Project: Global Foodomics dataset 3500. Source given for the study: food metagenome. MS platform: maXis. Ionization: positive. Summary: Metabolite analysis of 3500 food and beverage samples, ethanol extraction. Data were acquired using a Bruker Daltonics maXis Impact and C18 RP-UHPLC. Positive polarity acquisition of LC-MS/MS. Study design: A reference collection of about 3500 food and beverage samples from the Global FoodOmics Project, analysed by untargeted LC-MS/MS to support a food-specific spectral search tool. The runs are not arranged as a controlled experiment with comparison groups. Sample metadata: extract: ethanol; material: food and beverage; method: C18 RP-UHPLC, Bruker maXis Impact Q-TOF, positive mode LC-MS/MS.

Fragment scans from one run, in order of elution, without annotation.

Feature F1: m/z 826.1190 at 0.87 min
188.071	26
189.076	4
205.098	13
622.029	100
623.032	13

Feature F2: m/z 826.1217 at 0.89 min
188.071	23
189.073	3
205.098	12
622.029	100
623.033	16

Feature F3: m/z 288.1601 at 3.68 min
119.049	21
124.111	16
142.124	42
147.045	100
148.046	5
149.015	6
288.159	15

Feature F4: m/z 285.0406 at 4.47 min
137.024	4
139.056	6
157.065	5
173.060	7
185.061	5
195.047	9
201.056	18
213.055	28
229.049	51
230.053	9
239.031	4
241.052	12
242.055	47
243.062	9
257.044	68
258.047	6
267.026	4
270.052	100
271.055	14
285.040	57

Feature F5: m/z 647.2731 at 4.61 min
140.072	9
174.054	6
204.066	16
205.067	4
206.080	11
220.096	3
243.113	24
244.121	4
255.113	4
256.119	6
285.123	100
286.124	10
287.126	3
301.118	19
302.121	3
303.134	40
304.137	7
313.122	13
345.151	3
474.170	4
484.235	4
485.247	4

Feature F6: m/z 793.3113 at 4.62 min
97.028	7
111.047	6
115.037	10
129.052	9
133.049	10
147.064	8
171.064	4
207.066	9
211.060	5
225.077	8
243.087	11
261.098	5
263.058	9
279.107	12
363.064	6
468.127	12
525.112	100
526.117	15
534.154	32
534.654	18
535.151	6
543.127	10
565.174	5

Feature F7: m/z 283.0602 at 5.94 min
153.068	3
168.057	18
171.080	18
181.062	4
184.053	8
185.059	6
196.053	33
197.057	4
211.076	33
212.046	38
212.079	7
213.052	5
224.049	11
227.071	100
228.074	12
239.067	13
240.041	17
252.045	8
255.065	78
256.070	9
267.027	5
268.038	19
283.059	81

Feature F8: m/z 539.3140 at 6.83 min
86.098	4
104.108	37
146.981	17
184.072	5
337.205	4
337.274	18
338.279	3
439.222	3
473.197	7
483.249	100
484.254	15
502.329	8
539.316	5

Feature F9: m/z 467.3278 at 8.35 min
123.045	9
130.062	6
144.078	5
146.062	19
159.093	30
188.070	100
189.075	12
465.332	7

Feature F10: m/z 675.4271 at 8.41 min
133.085	21
177.111	11
603.373	25
672.537	13
675.433	100

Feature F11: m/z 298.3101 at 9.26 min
256.265	22
298.309	100

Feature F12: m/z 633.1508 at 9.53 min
209.030	3
223.061	9
224.063	5
225.059	10
285.010	9
287.013	4
299.062	8
300.076	3
301.062	11
302.058	4
355.070	7
356.067	7
357.067	19
358.069	5
359.036	4
360.024	2
361.032	4
371.108	2
372.096	3
373.099	7
375.079	3
633.148	100

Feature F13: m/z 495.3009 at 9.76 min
494.568	22
495.194	1
495.301	100
495.567	10

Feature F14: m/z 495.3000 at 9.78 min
494.566	21
495.208	2
495.300	100
495.571	9

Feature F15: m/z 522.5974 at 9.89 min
522.509	3
522.598	100

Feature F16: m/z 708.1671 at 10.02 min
223.064	5
224.061	4
225.062	4
226.068	3
299.068	6
300.064	3
301.065	5
355.075	5
356.073	9
357.068	12
358.067	8
359.059	5
360.027	4
361.027	6
372.103	3
373.095	4
578.527	3
704.619	5
708.170	100

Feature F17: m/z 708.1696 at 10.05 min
225.066	6
299.058	7
300.070	6
301.058	9
357.066	7
361.022	6
704.609	12
705.617	12
708.170	100

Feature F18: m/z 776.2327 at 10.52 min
73.047	6
149.041	8
167.058	16
184.074	10
223.065	32
224.065	10
225.049	10
239.094	6
281.051	12
285.010	26
297.080	6
299.061	65
300.063	14
355.070	100
356.071	45
357.066	21
358.067	6
359.029	42
360.029	12
361.023	6
371.097	34
372.105	14
373.100	9
415.040	7
429.087	34
430.090	18
431.080	6
445.122	13

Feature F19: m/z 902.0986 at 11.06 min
538.249	3
591.367	3
601.523	4
603.523	3
625.264	6
649.410	4
707.459	3
823.537	3
902.101	100

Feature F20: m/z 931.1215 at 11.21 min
417.246	3
475.286	5
533.329	4
575.509	4
577.514	3
591.377	4
601.524	8
602.514	3
603.534	3
604.545	4
605.539	3
649.410	3
707.447	3
765.503	3
823.543	3
824.539	3
881.582	4
882.579	3
931.120	100

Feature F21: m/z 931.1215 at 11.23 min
87.045	3
229.144	3
283.263	2
417.251	5
475.290	5
531.314	2
533.331	5
575.509	4
577.516	3
601.515	5
603.536	5
649.426	4
707.457	5
765.485	3
928.639	4
931.122	100

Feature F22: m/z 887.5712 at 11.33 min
531.235	9
532.248	3
549.251	14
559.236	10
560.244	4
591.259	100
592.263	39
593.271	9
608.263	23
609.268	56
610.280	18
869.565	14
870.566	11
887.569	37

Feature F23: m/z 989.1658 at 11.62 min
200.123	5
417.245	5
475.281	4
649.416	5
707.453	10
823.549	5
939.638	6
986.170	5
986.695	6
987.190	4
989.162	100

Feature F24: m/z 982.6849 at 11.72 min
283.263	22
311.296	10
982.688	100

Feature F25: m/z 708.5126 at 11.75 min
439.206	12
495.267	61
496.268	18
497.272	5
551.330	87
552.331	32
553.334	7
607.391	100
608.395	45
609.397	9
663.455	86
664.457	43
665.457	12
708.516	3

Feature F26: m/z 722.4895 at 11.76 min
439.202	3
495.267	22
496.272	8
551.330	26
552.330	10
607.393	29
608.396	12
663.454	20
664.458	10
685.437	100
686.440	28

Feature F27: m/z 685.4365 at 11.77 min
685.437	100

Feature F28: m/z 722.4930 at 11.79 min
439.203	4
495.267	22
496.270	7
551.330	28
552.333	9
607.392	24
608.396	10
663.455	19
664.458	10
685.437	100
686.441	32

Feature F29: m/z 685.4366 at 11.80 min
685.436	100

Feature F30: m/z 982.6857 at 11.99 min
283.263	18
311.303	13
982.686	100

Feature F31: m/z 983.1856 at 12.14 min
283.264	18
284.263	6
311.294	13
983.188	100

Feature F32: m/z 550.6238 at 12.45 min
550.628	100
